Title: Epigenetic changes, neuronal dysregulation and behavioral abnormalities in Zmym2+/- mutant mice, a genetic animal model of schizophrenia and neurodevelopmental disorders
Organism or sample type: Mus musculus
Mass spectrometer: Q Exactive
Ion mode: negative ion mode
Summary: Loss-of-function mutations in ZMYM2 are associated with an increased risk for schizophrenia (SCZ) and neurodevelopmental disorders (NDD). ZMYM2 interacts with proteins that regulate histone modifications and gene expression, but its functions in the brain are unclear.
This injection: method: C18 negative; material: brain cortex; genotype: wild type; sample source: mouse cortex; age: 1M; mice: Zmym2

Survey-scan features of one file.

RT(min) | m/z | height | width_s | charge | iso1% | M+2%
0.71 | 454.147 | 9.5e5 | 1 | - | - | -
0.71 | 275.124 | 7.6e5 | 1 | - | - | -
0.71 | 543.169 | 7.0e5 | 1 | - | - | -
0.71 | 113.035 | 6.9e5 | 2 | - | - | -
0.71 | 219.062 | 6.3e5 | 1 | - | - | -
0.71 | 385.146 | 6.3e5 | 1 | - | - | -
0.71 | 203.067 | 6.0e5 | 2 | - | - | -
0.71 | 239.077 | 5.9e5 | 4 | - | - | -
0.71 | 321.130 | 5.9e5 | 1 | - | - | -
0.71 | 320.075 | 5.8e5 | 2 | - | - | -
0.71 | 444.197 | 5.7e5 | 1 | - | - | -
0.71 | 280.025 | 3.9e5 | 4 | - | - | -
0.71 | 460.180 | 3.5e5 | 1 | - | - | -
0.71 | 628.118 | 3.3e5 | 1 | - | - | -
0.72 | 569.211 | 2.6e6 | 1 | 1 | 13 | -
0.72 | 527.164 | 2.3e6 | 1 | - | - | -
0.72 | 386.146 | 1.9e6 | 1 | - | - | -
0.72 | 255.076 | 1.7e6 | 1 | - | - | -
0.72 | 229.082 | 1.2e6 | 2 | - | - | -
0.72 | 305.068 | 1.2e6 | 3 | 2 | 41 | -
0.72 | 779.354 | 1.1e6 | 1 | - | - | -
0.72 | 252.065 | 1.0e6 | 2 | - | - | -
0.72 | 233.077 | 8.3e5 | 2 | - | - | -
0.72 | 591.249 | 8.3e5 | 1 | - | - | -
0.72 | 181.028 | 8.1e5 | 2 | - | - | -
0.72 | 117.019 | 8.1e5 | 2 | - | - | -
0.72 | 438.142 | 8.0e5 | 1 | - | - | -
0.72 | 710.229 | 7.9e5 | 1 | - | - | -
0.72 | 459.139 | 6.6e5 | 1 | - | - | -
0.72 | 517.215 | 5.6e5 | 1 | - | - | -
0.72 | 292.114 | 5.2e5 | 1 | - | - | -
0.72 | 628.174 | 4.9e5 | 2 | - | - | -
0.72 | 296.037 | 4.4e5 | 5 | - | - | -
0.72 | 488.161 | 4.1e5 | 2 | - | - | -
0.72 | 470.129 | 4.0e5 | 1 | - | - | -
0.72 | 261.072 | 2.7e6 | 2 | 1 | 17 | -
0.72 | 448.091 | 2.5e6 | 2 | - | - | -
0.72 | 270.076 | 2.0e6 | 2 | - | - | -
0.72 | 147.043 | 1.4e6 | 2 | - | - | -
0.72 | 694.224 | 1.2e6 | 1 | - | - | -
0.72 | 652.178 | 1.1e6 | 1 | - | - | -
0.72 | 287.064 | 9.9e5 | 2 | - | - | -
0.72 | 704.175 | 8.7e5 | 2 | - | - | -
0.72 | 621.207 | 7.5e5 | 1 | - | - | -
0.72 | 322.044 | 6.6e5 | 5 | - | - | -
0.72 | 242.051 | 6.1e5 | 3 | - | - | -
0.72 | 304.070 | 6.1e5 | 2 | - | - | -
0.72 | 773.299 | 6.0e5 | 1 | - | - | -
0.72 | 783.249 | 5.6e5 | 1 | - | - | -
0.72 | 612.113 | 5.4e5 | 2 | - | - | -
0.72 | 662.128 | 5.3e5 | 1 | - | - | -
0.72 | 272.999 | 5.3e5 | 1 | - | - | -
0.72 | 81.953 | 4.2e5 | 4 | - | - | -
0.72 | 570.066 | 4.2e5 | 1 | - | - | -
0.72 | 746.222 | 4.2e5 | 2 | - | - | -
0.72 | 146.283 | 3.8e5 | 2 | - | - | -
0.72 | 215.032 | 3.7e5 | 2 | - | - | -
0.72 | 160.061 | 3.7e5 | 3 | - | - | -
0.72 | 368.058 | 3.3e5 | 3 | - | - | -
0.72 | 89.037 | 3.2e5 | 2 | - | - | -
0.72 | 145.810 | 3.2e5 | 2 | - | - | -
0.72 | 466.122 | 2.8e6 | 3 | 1 | 14 | -
0.72 | 380.091 | 2.4e6 | 2 | - | - | -
0.72 | 646.123 | 2.2e6 | 2 | 1 | 21 | -
0.72 | 563.156 | 1.8e6 | 2 | - | - | -
0.72 | 106.981 | 1.5e6 | 1 | - | - | -
0.72 | 819.241 | 8.2e5 | 1 | - | - | -
0.72 | 777.194 | 8.1e5 | 2 | - | - | -
0.72 | 521.109 | 7.0e5 | 2 | - | - | -
0.72 | 740.167 | 6.4e5 | 3 | - | - | -
0.72 | 767.245 | 6.4e5 | 1 | - | - | -
0.72 | 446.957 | 4.7e5 | 3 | - | - | -
0.72 | 787.143 | 4.4e5 | 2 | - | - | -
0.72 | 454.125 | 3.6e5 | 2 | - | - | -
0.73 | 688.171 | 3.0e6 | 2 | 1 | 30 | 17
0.73 | 346.986 | 1.5e6 | 4 | - | - | -
0.73 | 761.189 | 1.4e6 | 2 | - | - | -
0.73 | 293.098 | 8.1e5 | 2 | - | - | -
0.73 | 358.032 | 5.4e5 | 4 | - | - | -
0.73 | 829.190 | 5.1e5 | 2 | - | - | -
0.73 | 771.139 | 1.5e6 | 2 | 1 | 24 | -
0.73 | 813.186 | 1.4e6 | 2 | 1 | 37 | -
0.73 | 550.094 | 1.1e6 | 3 | - | - | -
0.73 | 386.130 | 8.8e5 | 3 | - | - | -
0.73 | 507.149 | 8.6e5 | 2 | - | - | -
0.73 | 603.071 | 8.2e5 | 3 | - | - | -
0.73 | 823.135 | 5.2e5 | 2 | - | - | -
0.73 | 728.086 | 5.1e5 | 3 | - | - | -
0.74 | 271.060 | 3.0e6 | 3 | - | - | -
0.74 | 557.101 | 2.5e6 | 3 | 1 | 22 | -
0.74 | 698.120 | 9.4e5 | 2 | - | - | -
0.74 | 114.056 | 8.6e5 | 3 | - | - | -
0.74 | 390.040 | 8.3e5 | 3 | - | - | -
0.74 | 615.153 | 7.1e5 | 2 | - | - | -
0.74 | 146.026 | 6.5e5 | 2 | - | - | -
0.74 | 259.954 | 6.2e5 | 3 | - | - | -
0.74 | 404.130 | 6.2e5 | 2 | - | - | -
0.74 | 335.994 | 5.9e5 | 3 | - | - | -
0.74 | 809.128 | 5.9e5 | 2 | - | - | -
0.74 | 309.069 | 5.7e5 | 2 | - | - | -
0.74 | 376.032 | 5.5e5 | 3 | - | - | -
0.74 | 286.060 | 4.5e5 | 3 | - | - | -
0.74 | 656.072 | 4.5e5 | 2 | - | - | -
0.74 | 394.101 | 4.3e5 | 3 | - | - | -
0.74 | 182.976 | 3.6e5 | 3 | - | - | -
0.74 | 515.054 | 3.0e6 | 3 | - | - | -
0.74 | 364.091 | 2.9e6 | 3 | 1 | 16 | -
0.74 | 399.118 | 2.6e6 | 3 | 1 | 15 | -
0.74 | 472.001 | 2.4e6 | 3 | - | - | -
0.74 | 640.069 | 2.4e6 | 2 | 1 | 18 | 21
0.74 | 807.131 | 2.3e6 | 2 | - | - | -
0.74 | 274.104 | 1.9e6 | 3 | - | - | -
0.74 | 257.044 | 1.7e6 | 2 | - | - | -
0.74 | 106.981 | 1.7e6 | 2 | - | - | -
0.74 | 279.083 | 1.0e6 | 2 | - | - | -
0.74 | 130.998 | 6.5e5 | 2 | - | - | -
0.74 | 260.088 | 6.1e5 | 2 | - | - | -
0.74 | 517.050 | 4.2e5 | 2 | - | - | -
0.74 | 555.967 | 4.0e5 | 2 | - | - | -
0.75 | 765.084 | 2.5e6 | 2 | 1 | 21 | 34
0.75 | 461.008 | 6.3e5 | 3 | - | - | -
0.75 | 265.067 | 5.1e5 | 2 | - | - | -
0.75 | 381.109 | 4.4e5 | 3 | - | - | -
0.75 | 146.033 | 4.0e5 | 3 | - | - | -
0.75 | 655.068 | 3.8e5 | 3 | - | - | -
0.75 | 367.135 | 3.2e5 | 2 | - | - | -
0.75 | 430.953 | 2.5e6 | 3 | 1 | 14 | 14
0.75 | 125.004 | 2.0e6 | 4 | - | - | -
0.75 | 441.946 | 9.5e5 | 3 | - | - | -
0.75 | 722.032 | 8.0e5 | 2 | - | - | -
0.75 | 186.970 | 6.9e5 | 4 | - | - | -
0.75 | 283.078 | 6.6e5 | 2 | - | - | -
0.75 | 372.114 | 6.5e5 | 2 | - | - | -
0.75 | 781.088 | 5.2e5 | 2 | - | - | -
0.75 | 250.020 | 5.0e5 | 3 | - | - | -
0.76 | 221.974 | 2.5e6 | 3 | - | - | -
0.76 | 220.976 | 1.9e6 | 7 | - | - | -
0.76 | 116.072 | 1.7e6 | 2 | - | - | -
0.76 | 133.027 | 1.0e6 | 3 | - | - | -
0.76 | 130.998 | 8.3e5 | 5 | - | - | -
0.76 | 358.092 | 6.2e5 | 3 | - | - | -
0.76 | 771.061 | 6.2e5 | 3 | - | - | -
0.76 | 405.040 | 5.7e5 | 4 | - | - | -
0.76 | 808.133 | 5.5e5 | 2 | - | - | -
0.76 | 447.058 | 4.9e5 | 5 | - | - | -
0.76 | 247.057 | 4.7e5 | 3 | - | - | -
0.76 | 245.971 | 4.6e5 | 3 | - | - | -
0.76 | 385.103 | 4.4e5 | 3 | - | - | -
0.76 | 149.009 | 4.3e5 | 4 | - | - | -
0.76 | 257.077 | 3.9e5 | 2 | - | - | -
0.76 | 375.039 | 3.5e5 | 3 | - | - | -
0.76 | 805.998 | 3.5e5 | 2 | - | - | -
0.76 | 473.998 | 3.2e5 | 2 | - | - | -
0.76 | 736.158 | 1.2e6 | 4 | 1 | 28 | 35
0.76 | 167.021 | 8.5e5 | 2 | - | - | -
0.76 | 345.096 | 8.3e5 | 3 | - | - | -
0.76 | 286.041 | 6.7e5 | 1 | - | - | -
0.76 | 537.006 | 6.6e5 | 3 | - | - | -
0.76 | 646.046 | 5.9e5 | 2 | - | - | -
0.76 | 429.092 | 5.3e5 | 2 | - | - | -
0.76 | 648.171 | 5.1e5 | 2 | - | - | -
0.76 | 229.046 | 4.1e5 | 4 | - | - | -
0.76 | 782.142 | 3.9e5 | 1 | - | - | -
0.76 | 787.034 | 3.6e5 | 2 | - | - | -
0.76 | 223.970 | 3.3e5 | 2 | - | - | -
0.76 | 767.131 | 2.1e6 | 2 | 1 | 28 | -
0.76 | 254.033 | 1.6e6 | 2 | - | - | -
0.76 | 521.032 | 1.4e6 | 2 | - | - | -
0.76 | 657.126 | 1.2e6 | 1 | 1 | 32 | -
0.76 | 304.078 | 9.1e5 | 3 | - | - | -
0.76 | 700.167 | 7.9e5 | 2 | - | - | -
0.76 | 532.112 | 7.8e5 | 2 | - | - | -
0.76 | 825.182 | 6.8e5 | 1 | - | - | -
0.76 | 396.018 | 6.7e5 | 2 | - | - | -
0.76 | 279.026 | 6.5e5 | 3 | - | - | -
0.76 | 139.984 | 6.4e5 | 3 | - | - | -
0.76 | 773.185 | 6.2e5 | 1 | - | - | -
0.76 | 783.136 | 5.8e5 | 2 | 1 | 42 | -
0.76 | 376.135 | 3.6e5 | 2 | - | - | -
0.76 | 381.084 | 3.3e5 | 1 | - | - | -
0.77 | 306.058 | 2.9e6 | 2 | - | - | -
0.77 | 414.126 | 2.3e6 | 2 | - | - | -
0.77 | 575.153 | 2.1e6 | 2 | 1 | 26 | -
0.77 | 376.099 | 2.0e6 | 2 | - | - | -
0.77 | 330.069 | 1.9e6 | 2 | - | - | -
0.77 | 140.986 | 1.5e6 | 5 | - | - | -
0.77 | 263.070 | 9.5e5 | 2 | - | - | -
0.77 | 413.142 | 6.3e5 | 2 | - | - | -
0.77 | 272.088 | 6.3e5 | 2 | - | - | -
0.77 | 411.982 | 5.7e5 | 2 | - | - | -
0.77 | 411.095 | 5.5e5 | 2 | - | - | -
0.77 | 523.156 | 5.2e5 | 2 | - | - | -
0.77 | 429.137 | 3.5e5 | 1 | - | - | -
0.77 | 148.043 | 2.1e6 | 2 | - | - | -
0.77 | 390.115 | 2.1e6 | 2 | - | - | -
0.77 | 324.057 | 2.1e6 | 2 | - | - | -
0.77 | 281.014 | 1.8e6 | 2 | - | - | -
0.77 | 236.004 | 1.8e6 | 2 | - | - | -
0.77 | 785.182 | 1.4e6 | 2 | 1 | 32 | -
0.77 | 367.068 | 1.0e6 | 2 | - | - | -
0.77 | 450.138 | 1.0e6 | 2 | - | - | -
0.77 | 276.040 | 9.3e5 | 2 | - | - | -
0.77 | 103.004 | 8.4e5 | 4 | - | - | -
0.77 | 615.067 | 7.0e5 | 1 | - | - | -
0.77 | 117.019 | 6.9e5 | 6 | - | - | -
0.77 | 75.008 | 6.9e5 | 2 | - | - | -
0.77 | 740.082 | 6.5e5 | 1 | - | - | -
0.77 | 664.098 | 5.6e5 | 1 | - | - | -
0.77 | 193.035 | 5.3e5 | 2 | - | - | -
0.77 | 453.946 | 4.5e5 | 2 | - | - | -
0.77 | 364.118 | 4.1e5 | 1 | - | - | -
0.77 | 157.036 | 3.5e5 | 2 | - | - | -
0.78 | 226.996 | 2.1e6 | 2 | - | - | -
0.78 | 414.069 | 1.7e6 | 1 | - | - | -
0.78 | 268.070 | 1.6e6 | 2 | - | - | -
0.78 | 379.099 | 1.6e6 | 1 | - | - | -
0.78 | 550.163 | 1.4e6 | 1 | - | - | -
0.78 | 471.069 | 1.4e6 | 2 | - | - | -
0.78 | 300.039 | 1.2e6 | 1 | - | - | -
0.78 | 803.234 | 1.1e6 | 1 | - | - | -
0.78 | 357.068 | 9.9e5 | 2 | - | - | -
0.78 | 243.956 | 8.7e5 | 2 | - | - | -
0.78 | 389.131 | 7.3e5 | 2 | - | - | -
0.78 | 436.108 | 7.2e5 | 1 | - | - | -
0.78 | 265.019 | 6.5e5 | 1 | - | - | -
0.78 | 279.038 | 6.5e5 | 1 | - | - | -
0.78 | 298.023 | 6.3e5 | 1 | - | - | -
0.78 | 319.077 | 6.0e5 | 1 | - | - | -
0.78 | 718.220 | 5.8e5 | 1 | - | - | -
0.78 | 404.043 | 5.8e5 | 2 | - | - | -
0.78 | 92.025 | 5.0e5 | 1 | - | - | -
0.78 | 288.952 | 4.0e5 | 2 | - | - | -
0.78 | 309.046 | 4.0e5 | 1 | - | - | -
0.78 | 446.056 | 3.6e5 | 2 | - | - | -
0.78 | 423.103 | 3.3e5 | 1 | - | - | -
0.78 | 511.142 | 3.0e6 | 1 | 1 | 20 | -
0.78 | 613.138 | 2.1e6 | 4 | 1 | 27 | -
0.78 | 441.089 | 2.1e6 | 1 | - | - | -
0.78 | 108.020 | 1.6e6 | 2 | - | - | -
0.78 | 152.002 | 1.5e6 | 4 | - | - | -
0.78 | 289.067 | 1.5e6 | 2 | - | - | -
0.78 | 136.028 | 1.3e6 | 2 | - | - | -
0.78 | 112.988 | 1.1e6 | 2 | - | - | -
0.78 | 236.023 | 9.0e5 | 2 | - | - | -
0.78 | 347.025 | 8.8e5 | 1 | - | - | -
0.78 | 334.045 | 7.8e5 | 1 | - | - | -
0.78 | 228.993 | 7.3e5 | 2 | - | - | -
0.78 | 283.068 | 7.0e5 | 2 | - | - | -
0.78 | 403.110 | 6.7e5 | 1 | - | - | -
0.78 | 152.023 | 6.2e5 | 2 | - | - | -
0.78 | 328.931 | 6.1e5 | 5 | - | - | -
0.78 | 314.027 | 5.6e5 | 1 | - | - | -
0.78 | 343.090 | 5.5e5 | 3 | - | - | -
0.79 | 428.097 | 2.8e6 | 1 | - | - | -
0.79 | 333.093 | 2.5e6 | 1 | - | - | -
0.79 | 281.051 | 1.7e6 | 1 | - | - | -
0.79 | 795.183 | 1.5e6 | 1 | - | - | -
0.79 | 406.018 | 1.5e6 | 1 | - | - | -
0.79 | 279.052 | 1.2e6 | 2 | - | - | -
0.79 | 509.050 | 1.2e6 | 1 | - | - | -
0.79 | 263.040 | 1.1e6 | 1 | - | - | -
0.79 | 366.067 | 1.0e6 | 1 | - | - | -
0.79 | 396.115 | 8.2e5 | 1 | - | - | -
0.79 | 105.019 | 6.3e5 | 2 | - | - | -
0.79 | 418.109 | 6.0e5 | 1 | - | - | -
0.79 | 350.072 | 5.8e5 | 1 | - | - | -
0.79 | 372.104 | 5.5e5 | 1 | - | - | -
0.79 | 83.013 | 5.4e5 | 1 | - | - | -
0.79 | 567.105 | 4.3e5 | 1 | - | - | -
0.79 | 279.566 | 4.2e5 | 2 | - | - | -
0.79 | 484.054 | 4.0e5 | 2 | - | - | -
0.79 | 117.928 | 3.2e5 | 3 | - | - | -
0.79 | 258.038 | 2.2e6 | 3 | - | - | -
0.79 | 243.966 | 1.7e6 | 1 | - | - | -
0.79 | 380.061 | 1.7e6 | 1 | - | - | -
0.79 | 463.026 | 1.5e6 | 1 | - | - | -
0.79 | 187.072 | 1.5e6 | 2 | - | - | -
0.79 | 503.091 | 1.3e6 | 1 | - | - | -
0.79 | 232.050 | 1.3e6 | 1 | - | - | -
0.79 | 435.054 | 1.3e6 | 2 | - | - | -
0.79 | 536.067 | 1.0e6 | 3 | - | - | -
0.79 | 634.132 | 1.0e6 | 1 | - | - | -
0.79 | 414.047 | 8.1e5 | 1 | - | - | -
0.79 | 237.988 | 7.5e5 | 1 | - | - | -
0.79 | 217.082 | 7.3e5 | 2 | - | - | -
0.79 | 144.002 | 4.2e5 | 1 | - | - | -
0.79 | 420.144 | 3.8e5 | 2 | - | - | -
0.80 | 111.020 | 2.3e6 | 3 | - | - | -
0.80 | 406.064 | 2.2e6 | 1 | - | - | -
0.80 | 482.013 | 2.1e6 | 2 | - | - | -
0.80 | 230.035 | 2.1e6 | 2 | - | - | -
0.80 | 186.045 | 2.1e6 | 1 | - | - | -
0.80 | 319.961 | 1.8e6 | 1 | - | - | -
0.80 | 253.049 | 1.7e6 | 3 | - | - | -
0.80 | 644.065 | 1.6e6 | 1 | - | - | -
0.80 | 249.003 | 1.5e6 | 1 | - | - | -
0.80 | 321.064 | 1.4e6 | 3 | - | - | -
0.80 | 302.099 | 1.3e6 | 2 | - | - | -
0.80 | 233.007 | 1.2e6 | 1 | - | - | -
0.80 | 335.042 | 1.0e6 | 2 | - | - | -
0.80 | 290.087 | 1.0e6 | 2 | - | - | -
0.80 | 239.034 | 9.3e5 | 3 | - | - | -
0.80 | 444.032 | 9.1e5 | 2 | - | - | -
0.80 | 124.988 | 9.0e5 | 2 | - | - | -
0.80 | 349.054 | 8.7e5 | 4 | - | - | -
0.80 | 273.966 | 8.0e5 | 3 | - | - | -
0.80 | 405.048 | 7.3e5 | 2 | - | - | -
0.80 | 561.003 | 6.2e5 | 1 | - | - | -
0.80 | 170.045 | 6.0e5 | 3 | - | - | -
0.80 | 354.026 | 5.6e5 | 2 | - | - | -
0.80 | 518.067 | 5.4e5 | 2 | - | - | -
0.80 | 218.103 | 4.9e5 | 3 | - | - | -
0.80 | 163.024 | 2.5e6 | 2 | - | - | -
0.80 | 417.937 | 1.9e6 | 2 | - | - | -
0.80 | 504.052 | 1.9e6 | 2 | - | - | -
0.80 | 112.040 | 1.7e6 | 3 | - | - | -
0.80 | 423.058 | 1.7e6 | 2 | - | - | -
0.80 | 362.050 | 1.6e6 | 2 | - | - | -
0.80 | 145.014 | 1.6e6 | 4 | - | - | -
0.80 | 579.989 | 1.4e6 | 3 | - | - | -
0.80 | 393.043 | 1.2e6 | 3 | - | - | -
0.80 | 515.913 | 8.9e5 | 2 | - | - | -
0.80 | 336.015 | 8.0e5 | 3 | - | - | -
0.80 | 379.068 | 7.4e5 | 1 | - | - | -
0.80 | 677.966 | 6.0e5 | 1 | - | - | -
0.80 | 464.080 | 4.7e5 | 1 | - | - | -
0.80 | 275.022 | 3.0e6 | 2 | - | - | -
0.80 | 541.033 | 1.5e6 | 3 | - | - | -
0.80 | 476.092 | 1.4e6 | 3 | - | - | -
0.80 | 593.087 | 1.2e6 | 2 | - | - | -
0.80 | 296.982 | 9.2e5 | 2 | - | - | -
0.80 | 188.986 | 8.8e5 | 3 | - | - | -
0.80 | 771.922 | 8.0e5 | 2 | - | - | -
0.80 | 198.991 | 7.8e5 | 6 | - | - | -
0.80 | 541.787 | 7.6e5 | 3 | - | - | -
0.80 | 437.074 | 7.5e5 | 1 | - | - | -
0.80 | 409.042 | 7.4e5 | 2 | - | - | -
0.80 | 80.965 | 6.9e5 | 3 | - | - | -
0.80 | 426.908 | 6.6e5 | 2 | - | - | -
0.80 | 222.992 | 6.1e5 | 4 | - | - | -
0.80 | 394.954 | 5.2e5 | 4 | - | - | -
0.80 | 173.734 | 4.6e5 | 3 | - | - | -
0.80 | 351.037 | 4.2e5 | 1 | - | - | -
0.80 | 72.993 | 3.9e5 | 3 | - | - | -
0.81 | 138.970 | 2.7e6 | 2 | - | - | -
0.81 | 241.011 | 2.4e6 | 3 | - | - | -
0.81 | 226.986 | 1.8e6 | 3 | - | - | -
0.81 | 129.038 | 1.8e6 | 3 | - | - | -
0.81 | 242.981 | 1.8e6 | 3 | - | - | -
0.81 | 178.965 | 1.7e6 | 3 | - | - | -
0.81 | 639.009 | 1.7e6 | 3 | - | - | -
0.81 | 580.091 | 1.7e6 | 2 | - | - | -
0.81 | 166.965 | 1.3e6 | 2 | - | - | -
0.81 | 205.035 | 1.2e6 | 3 | - | - | -
0.81 | 94.981 | 1.1e6 | 2 | - | - | -
0.81 | 162.970 | 9.8e5 | 3 | - | - | -
0.81 | 521.017 | 9.3e5 | 3 | - | - | -
0.81 | 688.876 | 8.8e5 | 3 | - | - | -
0.81 | 538.116 | 8.4e5 | 2 | - | - | -
0.81 | 164.986 | 7.9e5 | 2 | - | - | -
0.81 | 703.839 | 7.9e5 | 2 | - | - | -
0.81 | 388.064 | 7.9e5 | 3 | - | - | -
0.81 | 134.976 | 7.7e5 | 2 | - | - | -
0.81 | 174.349 | 5.9e5 | 3 | - | - | -
0.81 | 210.033 | 5.5e5 | 2 | - | - | -
0.81 | 206.960 | 5.0e5 | 3 | - | - | -
0.81 | 163.986 | 4.5e5 | 2 | - | - | -
0.81 | 369.994 | 3.8e5 | 3 | - | - | -
0.81 | 149.994 | 3.0e6 | 6 | - | - | -
0.81 | 208.976 | 2.8e6 | 3 | - | - | -
0.81 | 98.956 | 2.5e6 | 3 | - | - | -
0.81 | 447.817 | 2.4e6 | 2 | - | - | -
0.81 | 273.037 | 2.4e6 | 3 | - | - | -
0.81 | 650.928 | 2.2e6 | 2 | - | - | -
0.81 | 210.991 | 2.0e6 | 3 | - | - | -
0.81 | 240.051 | 2.0e6 | 3 | - | - | -
0.81 | 175.037 | 2.0e6 | 3 | - | - | -
0.81 | 586.852 | 1.7e6 | 1 | - | - | -
0.81 | 499.036 | 1.4e6 | 2 | - | - | -
0.81 | 222.955 | 1.3e6 | 3 | - | - | -
0.81 | 593.122 | 1.2e6 | 2 | - | - | -
0.81 | 80.963 | 1.2e6 | 3 | - | - | -
0.81 | 167.997 | 1.2e6 | 4 | - | - | -
0.81 | 736.986 | 1.1e6 | 3 | - | - | -
0.81 | 330.879 | 1.0e6 | 3 | - | - | -
0.81 | 801.817 | 1.0e6 | 2 | - | - | -
0.81 | 178.940 | 1.0e6 | 2 | - | - | -
0.81 | 484.985 | 9.6e5 | 2 | - | - | -
0.81 | 223.001 | 9.5e5 | 3 | - | - | -
0.81 | 250.950 | 9.3e5 | 3 | - | - | -
0.81 | 294.927 | 8.9e5 | 2 | - | - | -
0.81 | 605.863 | 8.5e5 | 2 | - | - | -
0.81 | 491.058 | 7.9e5 | 2 | - | - | -
0.81 | 666.103 | 7.8e5 | 3 | - | - | -
0.81 | 492.931 | 7.7e5 | 3 | - | - | -
0.81 | 418.039 | 7.1e5 | 2 | - | - | -
0.81 | 423.041 | 7.0e5 | 3 | - | - | -
0.81 | 248.973 | 6.8e5 | 3 | - | - | -
0.81 | 286.971 | 6.2e5 | 2 | - | - | -
0.81 | 382.100 | 6.0e5 | 2 | - | - | -
